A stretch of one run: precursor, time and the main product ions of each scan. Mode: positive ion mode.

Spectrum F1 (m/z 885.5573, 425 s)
437.1834(1)
459.2123(1)
515.2399(4)
516.2469(2)
547.2668(2)
575.2642(16)
576.2645(4)
577.2692(1)
593.2759(1)
825.5406(2)
826.5452(1)
827.5458(2)
869.5619(1)
870.5623(1)
883.5931(1)
883.6578(1)
883.7123(1)
885.5562(100)

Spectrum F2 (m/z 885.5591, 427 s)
135.0545(1)
515.2407(3)
547.2668(3)
548.2626(1)
575.2653(12)
576.2698(4)
592.2637(2)
593.2721(1)
594.2895(1)
825.5357(3)
826.5396(2)
827.5554(2)
828.5405(1)
869.5669(2)
882.5062(1)
882.6585(1)
883.7030(1)
885.5566(100)

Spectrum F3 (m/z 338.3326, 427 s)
81.0384(5)
83.0545(10)
86.0298(10)
95.0584(5)
97.0356(11)
100.0473(13)
102.0624(10)
114.0668(7)
121.0757(13)
135.0936(6)
142.1000(6)
149.1110(10)
303.2917(7)
338.3322(100)

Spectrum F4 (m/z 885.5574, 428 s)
119.0584(1)
515.2420(3)
516.2485(1)
533.2491(1)
547.2634(2)
548.2677(1)
575.2624(7)
576.2670(3)
592.2666(3)
593.2736(3)
594.2863(1)
825.5403(2)
826.5400(1)
827.5472(2)
869.5530(1)
883.6155(1)
883.6900(1)
885.5569(100)

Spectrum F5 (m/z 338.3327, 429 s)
83.0554(11)
86.0289(25)
93.0410(7)
95.0565(13)
97.0342(7)
107.0574(12)
109.0721(9)
114.0637(7)
256.2488(36)
257.2481(6)
338.3326(100)

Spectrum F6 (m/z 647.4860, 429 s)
175.1293(2)
177.0364(4)
207.0821(3)
317.2007(2)
331.2194(4)
335.2065(4)
336.2133(2)
391.2380(4)
395.2368(2)
447.2488(2)
515.3347(3)
615.3040(2)
627.4915(2)
644.4106(2)
644.4829(5)
644.5349(4)
645.4752(12)
647.4849(100)

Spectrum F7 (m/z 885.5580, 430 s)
487.2400(1)
515.2408(2)
533.2555(3)
534.2615(1)
547.2744(1)
575.2648(8)
576.2646(4)
592.2671(4)
593.2767(4)
594.2879(1)
825.5349(3)
826.5385(2)
827.5509(3)
828.5588(1)
869.5612(1)
883.6339(2)
883.7002(1)
885.5565(100)

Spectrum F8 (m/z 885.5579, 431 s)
487.2511(1)
515.2405(2)
516.2444(1)
533.2388(1)
534.2538(1)
575.2645(8)
576.2611(3)
591.2554(1)
592.2675(3)
593.2773(6)
594.2793(1)
825.5406(2)
826.5369(2)
827.5477(2)
828.5464(1)
870.5619(1)
883.7227(1)
885.5574(100)

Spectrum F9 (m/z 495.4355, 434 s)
95.0559(6)
97.0722(6)
109.0744(5)
121.0762(4)
123.0157(4)
135.0906(4)
145.0813(2)
149.1125(2)
268.2865(5)
415.4263(3)
433.4362(2)
455.3288(2)
478.5360(2)
493.4212(3)
495.4354(100)

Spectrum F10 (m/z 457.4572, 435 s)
67.0201(11)
69.0366(6)
81.0388(28)
83.0543(12)
95.0564(100)
96.0601(11)
97.0712(17)
107.0587(6)
109.0738(48)
110.0776(7)
111.0894(10)
113.0700(12)
123.0912(30)
137.1078(17)
151.1245(10)
403.4227(25)
404.4249(8)
421.4323(7)

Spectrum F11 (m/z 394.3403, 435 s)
106.0377(1)
107.0559(1)
109.0739(1)
134.0722(12)
135.0767(2)
145.0787(1)
159.0934(1)
171.0951(1)
173.1146(1)
193.0623(1)
268.1662(1)
322.2424(3)
323.2490(3)
324.2495(1)
394.3400(100)

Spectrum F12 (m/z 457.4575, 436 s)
67.0206(8)
69.0369(5)
81.0384(34)
83.0548(15)
95.0561(100)
96.0595(7)
97.0721(19)
109.0738(54)
110.0770(7)
111.0904(14)
113.0690(13)
123.0912(29)
124.0944(5)
137.1091(14)
151.1261(11)
403.4220(21)
404.4282(7)
421.4344(5)

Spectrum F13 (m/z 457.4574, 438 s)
67.0202(12)
81.0385(33)
82.0426(4)
83.0546(11)
85.0699(6)
95.0563(100)
96.0592(7)
97.0722(19)
109.0739(60)
110.0779(6)
111.0896(12)
113.0694(13)
123.0912(31)
137.1080(16)
151.1275(7)
403.4227(21)
404.4290(9)
421.4338(7)

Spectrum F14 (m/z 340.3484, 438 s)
69.0370(3)
83.0549(2)
88.0451(4)
97.0354(2)
97.0713(2)
102.0635(2)
107.0591(2)
121.0755(2)
200.1794(2)
228.2173(2)
256.2510(5)
257.2529(4)
284.3143(2)
338.2654(1)
338.3326(11)
340.3485(100)

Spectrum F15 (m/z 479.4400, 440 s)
95.0551(8)
109.0738(10)
123.0945(7)
228.2113(7)
237.0952(7)
256.2479(11)
296.3123(8)
477.2324(8)
477.2854(12)
479.4410(100)

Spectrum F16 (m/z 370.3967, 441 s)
88.0482(2)
92.0670(3)
195.0801(2)
284.9940(2)
312.3476(2)
326.3354(4)
352.3857(21)
353.3875(3)
368.3803(65)
370.3966(100)

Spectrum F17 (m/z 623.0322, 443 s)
289.9314(7)
290.9148(4)
331.9435(11)
333.9403(4)
351.9518(9)
393.9638(21)
413.9707(14)
415.9654(12)
455.9843(20)
457.9791(6)
475.9899(23)
477.9848(33)
478.9848(4)
540.0040(92)
541.0074(9)
558.0157(34)
621.4489(5)
623.0315(100)

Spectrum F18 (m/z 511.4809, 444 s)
81.0380(17)
93.0402(23)
95.0565(34)
97.0721(21)
107.0584(15)
109.0738(34)
111.0892(14)
121.0753(91)
123.0919(18)
135.0926(85)
149.1092(41)
283.2522(16)
415.4246(100)
416.4289(36)
433.4366(38)
434.4379(15)
458.4328(14)
476.4444(25)

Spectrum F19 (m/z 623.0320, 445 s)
289.9322(4)
331.9443(10)
351.9511(6)
393.9637(19)
413.9705(11)
415.9657(10)
455.9830(16)
457.9797(5)
475.9919(17)
477.9867(30)
540.0045(85)
541.0064(8)
558.0158(24)
621.4504(9)
623.0320(100)

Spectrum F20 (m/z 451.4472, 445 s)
67.0203(4)
81.0399(4)
95.0582(5)
97.0708(6)
109.0730(4)
121.0751(12)
123.0933(4)
133.0757(5)
135.0917(12)
149.1119(9)
187.0174(100)
188.0218(8)
198.2038(7)
436.4482(10)
449.2063(3)
449.3774(11)

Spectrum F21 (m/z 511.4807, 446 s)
81.0386(24)
93.0401(23)
95.0561(39)
97.0720(14)
107.0581(20)
109.0739(26)
111.0897(12)
121.0753(83)
123.0909(21)
135.0929(100)
149.1098(48)
163.1271(14)
415.4229(85)
416.4274(32)
433.4353(34)
434.4406(12)
458.4282(16)
476.4424(22)

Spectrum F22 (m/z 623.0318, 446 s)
287.9366(5)
289.9316(7)
331.9450(10)
351.9525(9)
353.9476(4)
393.9635(22)
413.9696(11)
415.9662(13)
455.9832(17)
457.9792(5)
475.9901(19)
477.9857(32)
540.0034(89)
541.0063(9)
558.0132(27)
621.4489(11)
623.0319(100)

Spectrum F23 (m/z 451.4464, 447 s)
81.0377(5)
93.0392(5)
95.0568(8)
97.0719(3)
109.0741(7)
121.0744(12)
123.0915(3)
135.0947(6)
149.1119(5)
187.0171(100)
188.0228(7)
205.0285(5)
296.3152(3)
449.1984(5)

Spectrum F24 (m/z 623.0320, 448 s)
289.9315(7)
291.9271(4)
331.9450(9)
351.9511(7)
353.9477(5)
373.9585(4)
393.9635(18)
413.9698(12)
415.9663(14)
455.9825(16)
457.9765(5)
475.9908(23)
477.9858(33)
540.0040(89)
541.0065(9)
558.0141(28)
621.4509(4)
623.0314(100)

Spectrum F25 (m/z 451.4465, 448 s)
81.0376(6)
109.0735(4)
121.0757(8)
135.0929(5)
187.0169(100)
191.1631(3)
205.0288(8)
221.0964(4)
393.2117(3)
415.4264(3)
416.4387(3)
449.1968(4)
449.2776(3)
449.3744(3)

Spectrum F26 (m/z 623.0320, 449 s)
269.9247(4)
289.9313(7)
331.9438(11)
333.9403(4)
351.9527(7)
353.9470(4)
393.9638(21)
395.9603(4)
413.9709(14)
415.9667(13)
455.9837(16)
457.9803(6)
475.9895(21)
477.9852(35)
540.0043(92)
541.0062(9)
558.0153(33)
623.0322(100)

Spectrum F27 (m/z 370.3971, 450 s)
83.0548(2)
130.0931(1)
130.1351(2)
312.3166(2)
352.3848(19)
353.3936(5)
368.3803(23)
370.3965(100)

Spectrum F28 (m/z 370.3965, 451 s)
58.0314(1)
85.0708(1)
130.1370(1)
312.3173(2)
352.3857(18)
353.3879(5)
368.3812(19)
370.3963(100)

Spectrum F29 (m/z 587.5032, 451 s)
91.0242(2)
115.0271(10)
117.0437(100)
118.0467(10)
123.0908(3)
311.2817(2)
433.3971(3)
558.0146(14)
559.0226(3)
585.4495(6)
585.4877(9)
585.5989(2)

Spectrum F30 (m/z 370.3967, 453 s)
85.0733(1)
284.9972(2)
352.3859(20)
353.3912(3)
354.3885(1)
368.3814(11)
370.3970(100)

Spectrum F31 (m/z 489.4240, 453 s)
95.0533(1)
147.0938(1)
267.1067(1)
487.3574(4)
487.4094(49)
489.4232(100)

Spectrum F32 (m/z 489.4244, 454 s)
486.3929(1)
487.3179(2)
487.3512(2)
487.4074(33)
489.4247(100)

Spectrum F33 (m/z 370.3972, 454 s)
352.3853(23)
353.3894(5)
368.3826(11)
370.3963(100)

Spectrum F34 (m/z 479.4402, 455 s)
71.0528(3)
107.0553(3)
109.0717(3)
135.0925(3)
193.0609(3)
226.2010(3)
228.2177(8)
251.0756(3)
251.1121(3)
256.2477(8)
277.1655(3)
284.2830(5)
477.3488(3)
477.4230(7)
479.4394(100)

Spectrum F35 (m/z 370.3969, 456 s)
109.0715(1)
198.2022(1)
268.9656(1)
352.3859(17)
353.3881(5)
368.3818(21)
370.3959(100)

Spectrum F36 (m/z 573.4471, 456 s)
109.0725(3)
133.0758(2)
157.0826(2)
181.0695(2)
195.0794(3)
291.1441(1)
299.1833(2)
317.1984(65)
318.2010(12)
319.2093(4)
411.3542(9)
412.3605(3)
473.3554(3)
570.4713(2)
571.4316(6)
571.4775(4)
573.4462(100)

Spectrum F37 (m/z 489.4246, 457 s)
133.0766(1)
487.4088(38)
489.4240(100)

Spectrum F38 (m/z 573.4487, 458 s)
123.0156(1)
130.9219(1)
195.0836(2)
317.1982(57)
318.2016(12)
319.2089(3)
411.3587(3)
473.3474(2)
515.4371(1)
570.4482(1)
570.4978(2)
570.5998(2)
571.4448(5)
573.4479(100)

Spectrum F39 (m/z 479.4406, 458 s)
109.0745(7)
123.0150(6)
123.0918(6)
124.0638(4)
149.1106(3)
228.2132(9)
256.2463(5)
284.2806(9)
285.0717(4)
340.3459(3)
476.4148(4)
477.3798(4)
477.4290(4)
479.4387(100)

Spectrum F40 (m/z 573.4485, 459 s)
155.0235(3)
177.0357(3)
299.1949(4)
317.1992(81)
318.2012(7)
319.2136(3)
471.4154(6)
570.4991(3)
570.5573(4)
571.4658(9)
573.4468(100)

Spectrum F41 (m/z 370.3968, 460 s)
352.3854(19)
353.3900(5)
368.3814(100)
370.3965(98)

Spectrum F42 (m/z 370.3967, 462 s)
85.0682(2)
352.3853(18)
353.3879(2)
368.3809(96)
370.3963(100)

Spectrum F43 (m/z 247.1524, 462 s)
83.0300(6)
107.0330(7)
124.0611(100)
125.0648(10)
148.0639(22)
149.0656(3)
165.0927(16)
189.0979(3)

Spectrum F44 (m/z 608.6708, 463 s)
165.0713(20)
181.1036(7)
217.1052(2)
296.3214(24)
297.3256(7)
352.3843(21)
353.3935(4)
356.3835(2)
383.1329(3)
439.1982(5)
495.2579(8)
552.3262(2)
590.6600(6)
591.6645(4)
605.4805(5)
606.4739(5)
606.6548(5)
608.6689(100)

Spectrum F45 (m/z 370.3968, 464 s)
88.0459(3)
352.3842(15)
353.3911(5)
368.3817(100)
370.3959(77)

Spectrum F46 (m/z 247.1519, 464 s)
83.0295(4)
107.0326(11)
124.0608(100)
125.0638(6)
148.0648(30)
149.0656(4)
165.0926(7)

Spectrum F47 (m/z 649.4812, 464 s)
204.0971(7)
205.0668(2)
235.0788(2)
237.0931(3)
260.2228(2)
278.2352(4)
296.2478(2)
389.2350(2)
439.1982(2)
468.3518(17)
469.3575(4)
495.2614(5)
551.3242(4)
634.5807(3)
646.5200(3)
647.4694(7)
647.5289(5)
649.4808(100)

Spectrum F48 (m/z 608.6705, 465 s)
165.0700(25)
181.1030(5)
296.3199(16)
297.3260(4)
352.3860(12)
356.3815(4)
383.1347(3)
439.1958(6)
495.2638(12)
496.2689(3)
551.3267(3)
590.6645(7)
591.6618(3)
605.4169(3)
605.4850(4)
606.4727(4)
606.6533(7)
608.6712(100)

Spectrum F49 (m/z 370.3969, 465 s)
116.0805(2)
352.3849(20)
353.3916(7)
368.3813(92)
370.3957(100)

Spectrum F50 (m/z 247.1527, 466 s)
83.0303(3)
107.0333(6)
124.0616(100)
125.0618(7)
148.0641(23)
149.0667(3)
165.0941(10)
189.0968(5)

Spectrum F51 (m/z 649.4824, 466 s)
123.0158(3)
123.0898(2)
204.0948(9)
237.0920(3)
260.2235(2)
439.2047(4)
468.3515(17)
469.3579(3)
495.2593(12)
551.3266(8)
607.3845(6)
608.4229(2)
634.5788(2)
646.5165(3)
647.3619(2)
647.4252(5)
647.4743(8)
649.4803(100)

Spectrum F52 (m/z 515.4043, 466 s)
109.0732(2)
197.0602(2)
228.2223(2)
256.2501(15)
257.2505(2)
283.2512(11)
284.2521(2)
473.3864(1)
483.3778(47)
484.3812(21)
485.3750(2)
496.5104(2)
512.4995(9)
513.4247(4)
513.5108(4)
515.4041(100)

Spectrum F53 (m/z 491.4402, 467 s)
268.2907(2)
488.4442(2)
489.2825(3)
489.3597(2)
489.4252(54)
491.4394(100)

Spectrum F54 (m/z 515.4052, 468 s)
97.0727(2)
123.0176(2)
228.2172(3)
237.0959(2)
256.2495(11)
257.2537(4)
283.2514(7)
284.2482(3)
471.4118(4)
472.4160(2)
483.3781(63)
484.3823(20)
485.3837(3)
512.4998(7)
513.3402(3)
513.4227(4)
513.5010(6)
515.4052(100)

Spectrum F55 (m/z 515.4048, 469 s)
123.0929(3)
133.0756(3)
197.0569(2)
228.2190(3)
256.2519(12)
257.2568(4)
283.2502(8)
284.2558(5)
471.4095(5)
472.4078(4)
483.3777(73)
484.3838(21)
485.3932(4)
512.5056(10)
513.4173(8)
513.5029(5)
513.5370(5)
515.4056(100)

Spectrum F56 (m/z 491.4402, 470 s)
240.2532(3)
488.3763(5)
489.3204(5)
489.4246(60)
491.4402(100)

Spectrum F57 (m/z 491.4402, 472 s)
107.0579(3)
235.0787(4)
240.2499(4)
268.2875(9)
296.3270(3)
488.3654(3)
489.3379(3)
489.4243(39)
491.4390(100)

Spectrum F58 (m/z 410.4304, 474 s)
69.0395(1)
102.0644(1)
109.0746(2)
121.0748(1)
135.0925(1)
149.0731(1)
149.1123(1)
156.1543(1)
161.0763(1)
175.0896(1)
184.1856(1)
212.2198(2)
240.2572(2)
296.3210(2)
340.3492(15)
341.3522(4)
368.3835(1)
410.4290(100)

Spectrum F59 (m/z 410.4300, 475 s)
81.0388(1)
83.0546(1)
88.0454(1)
88.0819(1)
97.0721(1)
137.1091(2)
158.1309(1)
161.0746(1)
163.1291(1)
172.1472(1)
175.0896(1)
212.2202(1)
223.0815(1)
240.2545(2)
340.3475(23)
341.3537(5)
369.3811(1)
410.4294(100)

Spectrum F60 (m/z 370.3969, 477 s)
352.3845(17)
353.3874(3)
368.3808(100)
370.3957(85)

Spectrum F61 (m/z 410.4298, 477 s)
88.0439(1)
88.0832(1)
93.0399(1)
102.0630(1)
119.0622(1)
137.1090(1)
147.0939(1)
156.1515(1)
158.1307(1)
172.1526(1)
175.0930(1)
177.1463(1)
212.2209(2)
240.2537(1)
340.3482(14)
341.3529(4)
368.3838(2)
410.4300(100)

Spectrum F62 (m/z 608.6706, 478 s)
265.0898(2)
296.3188(24)
297.3247(4)
300.3146(3)
317.1982(3)
352.3847(25)
353.3890(6)
356.3825(5)
437.1849(2)
590.6644(11)
591.6616(4)
605.4099(7)
605.4977(3)
605.5839(2)
606.4138(3)
606.4980(4)
606.6547(7)
608.6694(100)

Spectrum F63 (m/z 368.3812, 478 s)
60.0103(1)
102.0643(1)
284.2849(1)
352.3840(7)
353.3875(2)
368.3805(100)

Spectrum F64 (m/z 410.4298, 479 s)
88.0446(1)
93.0416(1)
95.0557(1)
97.0362(1)
137.1117(1)
145.0754(1)
147.0945(1)
156.1527(1)
212.2192(1)
237.0908(1)
240.2547(1)
241.2559(1)
296.3188(1)
340.3485(21)
341.3515(5)
368.3793(2)
394.4378(1)
410.4291(100)

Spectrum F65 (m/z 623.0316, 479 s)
269.9244(5)
289.9321(5)
309.9390(4)
329.9470(5)
331.9429(9)
351.9523(6)
393.9634(16)
413.9701(9)
415.9663(15)
455.9819(15)
457.9808(5)
475.9878(17)
477.9849(32)
478.9837(4)
540.0033(90)
541.0048(11)
558.0129(28)
623.0308(100)

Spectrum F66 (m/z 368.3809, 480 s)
71.0527(1)
85.0702(1)
116.0870(1)
235.1114(1)
284.2827(1)
352.3860(7)
353.3884(1)
368.3808(100)

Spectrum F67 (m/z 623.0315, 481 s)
289.9330(6)
291.9251(4)
331.9430(11)
351.9488(7)
353.9495(4)
393.9653(18)
413.9721(15)
415.9671(11)
455.9833(13)
457.9777(6)
475.9895(20)
477.9857(29)
540.0032(83)
541.0051(10)
558.0142(27)
559.0172(4)
620.7079(6)
623.0322(100)

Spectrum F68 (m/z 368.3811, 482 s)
85.0699(1)
102.0638(1)
352.3853(9)
353.3910(1)
366.3648(1)
368.3809(100)

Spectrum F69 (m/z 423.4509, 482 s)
69.0366(24)
83.0543(28)
85.0710(13)
97.0724(100)
109.0734(6)
111.0889(26)
114.1009(9)
125.1073(13)
195.0797(6)
262.0678(6)
382.4015(7)
407.2816(6)
421.2085(12)
421.2332(13)

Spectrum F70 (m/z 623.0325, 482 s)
245.9226(4)
289.9310(6)
291.9279(5)
331.9448(10)
351.9500(7)
353.9477(4)
393.9640(19)
413.9688(9)
415.9662(14)
455.9810(18)
457.9793(6)
475.9903(14)
477.9859(35)
540.0041(87)
541.0058(9)
558.0163(23)
620.7071(7)
623.0319(100)

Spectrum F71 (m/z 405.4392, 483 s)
69.0375(31)
71.0516(6)
83.0549(73)
85.0697(23)
95.0582(4)
97.0721(100)
98.0755(8)
111.0896(49)
112.0912(5)
125.1064(12)
139.1228(5)
237.0945(4)
277.1268(3)
349.1853(5)
368.3773(6)
403.2720(4)

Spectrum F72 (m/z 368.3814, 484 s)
85.0723(3)
284.2855(2)
352.3854(24)
353.3871(2)
368.3810(100)

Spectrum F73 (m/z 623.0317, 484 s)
289.9318(6)
331.9475(12)
351.9531(8)
353.9490(4)
393.9641(16)
413.9721(12)
415.9658(10)
455.9818(15)
457.9782(5)
475.9908(14)
477.9865(29)
540.0037(70)
541.0065(8)
558.0142(19)
620.7087(7)
623.0317(100)

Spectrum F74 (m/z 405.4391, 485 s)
69.0367(40)
71.0524(12)
83.0544(72)
84.0566(6)
85.0704(17)
97.0723(100)
98.0752(6)
111.0895(49)
116.0801(4)
123.0892(4)
125.1073(12)
181.1103(4)
193.0635(5)
351.1631(5)
389.1868(4)

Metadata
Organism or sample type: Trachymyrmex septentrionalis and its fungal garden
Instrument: impact HD
Extract: dichloromethane:methanol 2:1
Latitude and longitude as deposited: 34.93 N, 79.35 W
Material: fungus garden
Dataset: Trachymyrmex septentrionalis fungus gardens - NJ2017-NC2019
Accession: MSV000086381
